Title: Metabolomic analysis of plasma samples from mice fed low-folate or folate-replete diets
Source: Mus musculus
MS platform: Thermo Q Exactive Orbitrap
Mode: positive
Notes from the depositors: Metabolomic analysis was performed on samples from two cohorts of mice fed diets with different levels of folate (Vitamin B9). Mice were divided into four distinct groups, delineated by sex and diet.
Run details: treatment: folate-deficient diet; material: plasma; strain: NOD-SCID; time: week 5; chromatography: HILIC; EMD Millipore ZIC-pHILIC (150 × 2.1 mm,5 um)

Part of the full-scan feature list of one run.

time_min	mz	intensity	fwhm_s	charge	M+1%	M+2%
17.95	150.121	1.5e5	8	-	-	-
17.97	477.846	1.2e6	16	-	-	-
17.97	643.837	8.9e5	16	-	-	-
17.97	572.804	7.5e5	14	-	-	-
17.97	784.734	7.0e5	16	-	-	-
17.97	890.701	4.8e5	13	-	-	-
17.97	404.886	3.4e5	20	-	-	-
17.97	520.340	3.3e5	14	2	64	-
17.97	500.330	2.9e5	13	-	-	-
17.97	274.792	2.8e5	15	-	-	-
17.97	908.746	2.5e5	22	-	-	-
17.97	613.339	2.5e5	16	-	-	-
17.97	717.830	2.5e5	8	-	-	-
17.97	118.094	2.5e5	66	-	-	-
17.97	86.060	1.6e5	8	-	-	-
17.99	128.961	7.4e5	22	-	-	-
17.99	769.810	5.5e5	17	-	-	-
17.99	447.347	4.9e5	7	-	-	-
17.99	949.762	2.9e5	9	-	-	-
17.99	234.824	2.8e5	15	-	-	-
17.99	465.886	2.7e5	20	-	-	-
18.01	235.011	2.2e5	8	-	-	-
18.01	234.821	2.2e5	23	-	-	-
18.02	128.916	9.0e5	5	-	-	-
18.02	420.318	2.6e5	121	-	-	-
18.02	202.922	1.4e5	12	-	-	-
18.06	236.073	2.6e5	24	-	-	-
18.08	194.115	3.5e5	36	-	-	-
18.08	136.022	2.1e5	177	-	-	-
18.08	135.060	1.4e5	122	-	-	-
18.10	620.818	1.4e5	11	-	-	-
18.12	408.890	2.4e5	12	-	-	-
18.12	180.964	2.2e5	36	-	-	-
18.14	364.900	1.2e6	12	-	-	-
18.14	470.865	5.8e5	13	-	-	-
18.14	135.107	2.6e5	11	-	-	-
18.14	642.800	2.5e5	12	-	-	-
18.14	133.086	1.4e5	113	-	-	-
18.14	250.178	1.3e5	9	-	-	-
18.14	514.855	1.2e5	6	-	-	-
18.14	302.926	1.2e5	9	-	-	-
18.16	430.872	8.7e5	12	-	-	-
18.16	323.907	1.9e5	11	-	-	-
18.16	166.098	1.7e5	120	-	-	-
18.16	236.955	1.5e5	14	-	-	-
18.16	290.269	1.4e5	119	-	-	-
18.16	436.841	1.0e5	9	-	-	-
18.18	228.007	4.7e5	14	-	-	-
18.18	536.837	4.1e5	13	-	-	-
18.18	576.829	2.1e5	13	-	-	-
18.18	492.873	1.2e5	8	-	-	-
18.18	189.149	1.1e5	114	-	-	-
18.18	126.055	1.0e5	112	-	-	-
18.20	192.965	1.1e6	12	-	-	-
18.20	218.944	4.2e5	12	-	-	-
18.20	257.935	2.3e5	13	-	-	-
18.20	135.096	1.8e5	8	-	-	-
18.20	674.747	1.2e5	13	-	-	-
18.20	192.131	9.3e4	112	-	-	-
18.22	152.972	6.5e5	14	-	-	-
18.22	111.979	2.9e5	15	-	-	-
18.22	418.856	1.9e5	9	-	-	-
18.22	608.776	1.1e5	11	-	-	-
18.22	136.076	1.0e5	112	-	-	-
18.22	312.892	9.8e4	6	-	-	-
18.22	502.839	9.4e4	8	-	-	-
18.22	546.803	9.3e4	7	-	-	-
18.24	396.848	6.8e5	14	-	-	-
18.24	242.963	4.8e5	11	-	-	-
18.24	462.820	4.1e5	13	-	-	-
18.24	308.934	3.0e5	9	-	-	-
18.24	334.874	2.6e5	8	-	-	-
18.24	348.927	2.4e5	11	-	-	-
18.24	568.784	2.2e5	14	-	-	-
18.24	252.890	2.0e5	13	-	-	-
18.24	414.898	1.9e5	12	-	-	-
18.24	454.891	1.7e5	7	-	-	-
18.24	440.838	1.4e5	12	-	-	-
18.24	163.092	1.3e5	15	-	-	-
18.24	330.876	1.3e5	8	-	-	-
18.24	182.949	1.3e5	14	-	-	-
18.24	520.863	1.2e5	11	-	-	-
18.24	103.955	1.0e5	111	-	-	-
18.26	187.126	3.8e5	534	-	-	-
18.26	268.902	1.6e5	12	-	-	-
18.26	163.133	1.3e5	118	-	-	-
18.26	136.999	1.3e5	11	-	-	-
18.28	356.856	9.3e5	15	-	-	-
18.28	100.076	1.7e5	120	-	-	-
18.28	138.919	1.7e5	31	-	-	-
18.28	165.114	1.4e5	20	-	-	-
18.28	282.955	9.8e4	11	-	-	-
18.28	339.881	9.6e4	9	-	-	-
18.30	502.813	2.7e5	14	-	-	-
18.30	584.758	1.6e5	9	-	-	-
18.30	456.812	1.0e5	6	-	-	-
18.30	186.918	1.0e5	17	-	-	-
18.32	372.830	6.3e5	31	-	-	-
18.32	141.110	5.0e5	20	-	-	-
18.32	224.913	3.9e5	19	-	-	-
18.32	412.822	3.7e5	34	-	-	-
18.32	135.107	2.4e5	13	-	-	-
18.32	97.006	2.0e5	13	-	-	-
18.32	308.856	1.9e5	18	-	-	-
18.32	80.954	1.7e5	17	-	-	-
18.32	273.910	1.2e5	15	-	-	-
18.32	350.848	1.2e5	8	-	-	-
18.32	212.105	9.7e4	8	-	-	-
18.34	306.858	1.2e6	18	-	-	-
18.34	478.794	2.6e5	31	-	-	-
18.34	268.864	2.0e5	14	-	-	-
18.34	127.953	2.0e5	14	-	-	-
18.34	518.787	1.5e5	12	-	-	-
18.34	162.076	1.3e5	110	-	-	-
18.34	600.732	1.1e5	29	-	-	-
18.34	289.883	9.5e4	23	-	-	-
18.34	197.172	9.1e4	17	-	-	-
18.34	89.068	9.0e4	23	-	-	-
18.34	358.854	8.9e4	17	-	-	-
18.36	200.894	6.8e5	15	-	-	-
18.36	240.886	1.4e5	16	-	-	-
18.36	210.089	1.3e5	28	-	-	-
18.36	374.828	1.2e5	28	-	-	-
18.36	202.892	1.1e5	13	-	-	-
18.36	366.821	9.9e4	25	-	-	-
18.38	282.839	1.1e6	16	-	-	-
18.38	388.804	3.9e5	29	-	-	-
18.38	428.796	3.3e5	29	-	-	-
18.38	284.837	2.7e5	16	-	-	-
18.38	292.882	2.0e5	17	-	-	-
18.38	534.761	1.3e5	29	-	-	-
18.38	260.858	8.9e4	11	-	-	-
18.40	322.832	5.9e5	23	-	-	-
18.40	216.868	3.5e5	13	-	-	-
18.40	195.040	1.9e5	19	-	-	-
18.40	130.952	1.7e5	17	-	-	-
18.40	180.871	1.2e5	13	-	-	-
18.40	390.802	1.1e5	25	-	-	-
18.40	284.876	9.7e4	18	-	-	-
18.40	406.775	9.2e4	16	-	-	-
18.40	382.795	8.9e4	14	-	-	-
18.42	298.813	4.8e5	16	-	-	-
18.42	338.806	3.5e5	20	-	-	-
18.42	143.927	1.9e5	12	-	-	-
18.42	300.811	1.5e5	13	-	-	-
18.42	340.804	1.1e5	14	-	-	-
18.44	173.058	4.8e5	21	-	-	-
18.44	135.096	2.0e5	25	-	-	-
18.44	324.830	1.7e5	23	-	-	-
18.44	245.979	1.7e5	29	-	-	-
18.44	162.906	1.2e5	14	-	-	-
18.44	414.820	9.3e4	23	-	-	-
18.46	96.928	4.7e5	16	-	-	-
18.46	510.742	1.7e5	25	-	-	-
18.46	288.007	1.1e5	23	-	-	-
18.46	526.716	9.6e4	18	-	-	-
18.46	550.735	8.8e4	25	-	-	-
18.48	251.054	6.7e5	52	-	-	-
18.48	198.923	4.6e5	25	-	-	-
18.48	229.120	3.3e5	23	-	-	-
18.48	404.777	2.4e5	24	-	-	-
18.48	444.770	1.8e5	23	-	-	-
18.48	429.240	1.1e5	44	-	-	-
18.48	208.155	1.1e5	112	-	-	-
18.50	354.780	1.1e5	18	-	-	-
18.54	212.105	1.3e5	11	-	-	-
18.54	160.967	1.0e5	42	-	-	-
18.54	420.751	9.3e4	19	-	-	-
18.56	252.049	7.1e5	52	1	10	-
18.56	218.103	1.8e5	38	-	-	-
18.58	460.744	1.1e5	18	-	-	-
18.60	494.768	2.0e5	31	-	-	-
18.62	203.223	1.1e5	72	-	-	-
18.68	135.107	1.9e5	68	-	-	-
18.76	135.097	2.0e5	35	-	-	-
18.78	673.229	1.9e5	93	-	-	-
18.80	421.173	2.7e5	56	-	-	-
18.86	173.154	3.1e5	511	-	-	-
18.86	87.044	1.6e5	118	-	-	-
18.86	135.061	1.2e5	21	-	-	-
18.86	80.049	8.9e4	106	-	-	-
18.88	115.095	1.0e5	108	-	-	-
18.90	128.071	1.1e5	107	-	-	-
18.96	155.107	2.9e5	94	-	-	-
18.98	107.070	1.5e5	114	-	-	-
19.00	212.084	2.3e5	35	-	-	-
19.00	135.096	2.2e5	21	-	-	-
19.00	149.060	1.1e5	113	-	-	-
19.00	154.044	1.0e5	105	-	-	-
19.00	212.109	9.5e4	17	-	-	-
19.02	175.119	4.0e5	80	-	-	-
19.02	209.069	9.6e4	82	-	-	-
19.02	181.939	8.9e4	47	-	-	-
19.06	144.066	1.0e5	105	-	-	-
19.08	234.918	3.8e5	76	-	-	-
19.12	276.196	2.9e5	95	-	-	-
19.12	135.096	1.8e5	17	-	-	-
19.14	173.117	1.0e5	92	-	-	-
19.20	212.104	2.1e5	53	-	-	-
19.20	212.109	9.7e4	8	-	-	-
19.22	212.033	1.6e5	65	-	-	-
19.22	205.086	1.2e5	95	-	-	-
19.24	257.149	1.2e5	87	-	-	-
19.28	168.138	1.7e5	89	-	-	-
19.28	74.060	1.2e5	108	-	-	-
19.30	74.096	1.1e5	112	-	-	-
19.32	217.107	1.0e5	99	-	-	-
19.34	170.096	3.4e5	127	-	-	-
19.36	135.097	1.6e5	6	-	-	-
19.38	212.106	2.3e5	53	-	-	-
19.38	233.915	1.1e5	98	-	-	-
19.40	230.140	2.3e5	122	-	-	-
19.40	138.055	1.4e5	98	-	-	-
19.40	135.061	1.0e5	21	-	-	-
19.40	212.178	1.0e5	13	-	-	-
19.42	186.944	1.6e5	69	-	-	-
19.42	202.922	1.3e5	60	-	-	-
19.42	166.975	9.9e4	63	-	-	-
19.44	135.107	2.0e5	42	-	-	-
19.48	102.055	8.5e5	250	-	-	-
19.48	194.118	2.1e5	101	-	-	-
19.48	758.717	1.2e5	10	-	-	-
19.50	112.087	6.6e5	120	-	-	-
19.50	212.013	1.2e5	86	-	-	-
19.50	186.124	1.1e5	93	-	-	-
19.54	150.121	9.8e4	114	-	-	-
19.60	97.991	1.1e5	66	-	-	-
19.62	202.180	1.9e5	122	-	-	-
19.64	313.175	1.3e5	63	-	-	-
19.66	113.071	1.1e5	106	-	-	-
19.68	156.077	2.6e5	87	-	-	-
19.68	228.196	2.3e5	101	-	-	-
19.68	158.154	1.9e5	124	-	-	-
19.68	452.880	1.4e5	45	-	-	-
19.68	235.913	1.0e5	95	-	-	-
19.70	135.096	2.2e5	54	-	-	-
19.70	365.207	1.5e5	85	-	-	-
19.70	400.244	1.5e5	81	-	-	-
19.70	171.138	1.2e5	111	-	-	-
19.70	189.113	1.1e5	105	-	-	-
19.72	405.199	2.9e5	59	-	-	-
19.72	215.094	1.5e5	77	-	-	-
19.72	193.134	1.3e5	83	-	-	-
19.72	378.900	1.1e5	48	-	-	-
19.72	273.960	1.1e5	24	-	-	-
19.74	213.094	2.1e5	81	-	-	-
19.74	198.001	1.8e5	52	-	-	-
19.74	758.939	1.1e5	12	-	-	-
19.74	261.121	1.0e5	52	-	-	-
19.76	126.103	1.7e5	115	-	-	-
19.76	212.015	1.1e5	21	-	-	-
19.78	296.926	1.9e5	58	-	-	-
19.78	109.101	1.9e5	89	-	-	-
19.78	375.937	1.6e5	46	-	-	-
19.78	352.921	1.4e5	36	-	-	-
19.78	116.071	1.4e5	115	-	-	-
19.78	219.174	1.1e5	114	-	-	-
19.80	351.937	2.0e5	46	-	-	-
19.82	135.097	2.1e5	25	-	-	-
19.82	139.050	1.2e5	64	-	-	-
19.82	172.153	9.2e4	95	-	-	-
19.87	88.076	6.9e5	302	-	-	-
19.87	197.017	1.1e5	52	-	-	-
19.89	327.008	2.3e5	314	-	-	-
19.89	135.097	2.0e5	8	-	-	-
19.89	274.944	1.9e5	51	-	-	-
19.89	208.191	1.6e5	120	-	-	-
19.89	274.932	1.1e5	59	-	-	-
19.91	383.217	2.8e5	86	1	24	-
19.91	233.968	1.7e5	44	-	-	-
19.91	438.841	1.4e5	53	-	-	-
19.91	164.930	1.1e5	63	-	-	-
19.91	422.866	9.1e4	46	-	-	-
19.93	172.133	6.8e5	99	-	-	-
19.93	239.139	5.1e5	80	-	-	-
19.93	143.040	2.9e5	77	-	-	-
19.93	193.095	1.8e5	48	-	-	-
19.95	118.086	1.1e6	119	-	-	-
19.95	95.060	8.5e5	252	-	-	-
19.95	374.903	3.7e5	50	-	-	-
19.95	194.085	3.1e5	79	-	-	-
19.95	152.047	2.9e5	100	-	-	-
19.95	104.071	2.9e5	79	-	-	-
19.95	86.060	1.8e5	80	-	-	-
19.95	111.055	1.3e5	118	-	-	-
19.95	172.116	1.2e5	77	-	-	-
19.95	199.181	1.1e5	111	-	-	-
19.97	445.165	3.1e5	34	-	-	-
19.97	123.040	1.8e5	79	-	-	-
19.97	120.024	1.2e5	80	-	-	-
19.97	212.080	1.2e5	23	-	-	-
19.97	123.055	1.2e5	97	-	-	-
19.97	311.945	1.1e5	45	-	-	-
19.99	212.106	2.6e5	21	-	-	-
19.99	119.040	1.2e5	80	-	-	-
19.99	165.088	9.3e4	71	-	-	-
27.24	1087.401	1.1e5	2	-	-	-
27.29	1095.031	9.0e4	1	-	-	-
27.31	1099.081	8.9e4	2	-	-	-
27.34	1015.652	1.2e5	1	-	-	-
27.42	1092.156	1.2e5	5	-	-	-
27.43	1045.335	1.1e5	1	-	-	-
27.45	1089.906	1.3e5	3	-	-	-
27.45	1042.471	9.3e4	2	-	-	-
27.45	1082.856	9.5e4	3	-	-	-
27.46	1089.156	1.0e5	8	-	-	-
27.46	1092.528	8.9e4	2	-	-	-
27.47	1089.532	2.2e5	4	-	-	-
27.47	1015.654	1.2e5	2	-	-	-
27.47	1021.428	8.9e4	3	-	-	-
27.48	1091.285	1.3e5	2	-	-	-
27.48	1072.529	9.0e4	2	-	-	-
27.49	1050.931	1.0e5	1	-	-	-
27.49	1090.078	1.3e5	2	-	-	-
27.50	1048.681	9.3e4	3	-	-	-
27.50	1092.658	9.1e4	4	-	-	-
27.50	1076.545	1.0e5	2	-	-	-
27.51	1089.030	1.1e5	3	-	-	-
27.51	1061.630	9.4e4	2	-	-	-
27.52	1079.877	1.2e5	2	-	-	-
27.52	1074.788	1.2e5	2	-	-	-
27.52	1075.045	9.9e4	3	-	-	-
27.52	1036.286	9.3e4	2	-	-	-
27.52	1094.780	9.0e4	3	-	-	-
27.53	1060.392	1.3e5	2	-	-	-
27.53	1084.969	1.1e5	1	-	-	-
27.53	1089.713	1.0e5	3	-	-	-
27.53	1092.409	8.9e4	2	-	-	-
27.54	1091.537	1.8e5	2	1	49	-
27.54	1085.915	1.4e5	3	-	-	-
27.54	1047.306	1.3e5	2	-	-	-
27.54	1070.978	1.0e5	2	-	-	-
27.54	1042.089	1.4e5	4	-	-	-
27.54	1086.039	1.3e5	1	-	-	-
27.54	1065.681	1.2e5	4	-	-	-
27.54	1015.484	1.1e5	3	-	-	-
27.55	1089.404	1.9e5	7	-	-	-
27.55	1091.660	1.8e5	9	-	-	-
27.55	1097.401	1.3e5	2	1	46	-
27.55	1073.779	1.1e5	2	-	-	-
27.55	1049.026	1.0e5	3	-	-	-
27.55	1094.278	1.0e5	2	-	-	-
27.55	1053.680	1.1e5	3	-	-	-
27.56	1074.679	1.6e5	3	-	-	-
27.56	1059.652	1.1e5	3	-	-	-
27.56	1075.018	1.1e5	3	-	-	-
27.56	1093.090	1.1e5	2	-	-	-
27.56	1095.826	1.0e5	2	-	-	-
27.56	1041.214	9.7e4	2	-	-	-
27.56	1023.399	9.6e4	2	-	-	-
27.56	1041.948	9.3e4	4	-	-	-
27.56	1093.842	9.3e4	2	-	-	-
27.56	1073.240	1.3e5	2	-	-	-
27.56	1033.815	9.7e4	2	-	-	-
27.57	1092.651	1.2e5	3	-	-	-
27.57	1085.014	1.2e5	2	-	-	-
27.57	1043.017	1.1e5	5	-	-	-
27.57	1091.909	1.8e5	6	-	-	-
27.58	1089.283	2.1e5	5	-	-	-
27.58	1091.536	1.5e5	8	-	-	-
27.58	1066.946	1.3e5	2	-	-	-
27.58	1091.253	1.2e5	3	-	-	-
27.58	1068.851	9.7e4	2	-	-	-
27.58	1042.216	9.5e4	5	-	-	-
27.58	1041.746	9.5e4	3	-	-	-
27.58	1060.326	9.3e4	4	-	-	-
27.58	1094.657	1.1e5	2	-	-	-
27.58	1050.436	1.1e5	3	-	-	-
27.58	1060.265	9.5e4	2	-	-	-
27.58	1031.323	9.3e4	2	-	-	-
27.59	1043.143	1.5e5	2	-	-	-
27.59	1092.156	1.3e5	6	-	-	-
27.59	1084.643	1.1e5	2	-	-	-
27.60	1091.782	2.0e5	4	-	-	-
27.60	1098.737	1.2e5	3	-	-	-
27.60	1062.066	8.9e4	2	-	-	-
27.60	1089.787	1.6e5	4	-	-	-
27.60	1074.977	1.1e5	3	-	-	-
27.60	1080.823	9.6e4	2	-	-	-
27.60	1069.684	8.9e4	2	-	-	-
27.61	1092.035	1.6e5	5	-	-	-
27.61	1070.552	1.4e5	1	-	-	-
27.61	1063.091	1.0e5	3	-	-	-
27.61	1092.282	1.2e5	2	-	-	-
27.61	1042.679	1.1e5	1	-	-	-
27.61	1037.106	1.0e5	3	-	-	-
27.62	1070.775	1.3e5	3	-	-	-
27.62	1071.727	1.0e5	4	-	-	-
27.62	1089.657	2.4e5	3	-	-	-
27.62	1095.149	1.4e5	2	-	-	-
27.62	1055.076	8.8e4	3	-	-	-
27.63	1089.910	1.3e5	6	-	-	-
27.63	1090.031	1.2e5	5	-	-	-
27.64	1091.411	1.4e5	10	-	-	-
27.64	1072.024	1.0e5	2	-	-	-
27.64	1041.886	9.7e4	4	-	-	-
27.64	1092.787	8.8e4	2	-	-	-
27.65	1092.538	1.3e5	2	-	-	-
27.65	1046.003	9.9e4	3	-	-	-
27.66	1072.193	1.1e5	1	-	-	-
27.66	1091.291	1.0e5	2	-	-	-
27.66	1092.407	1.6e5	3	-	-	-
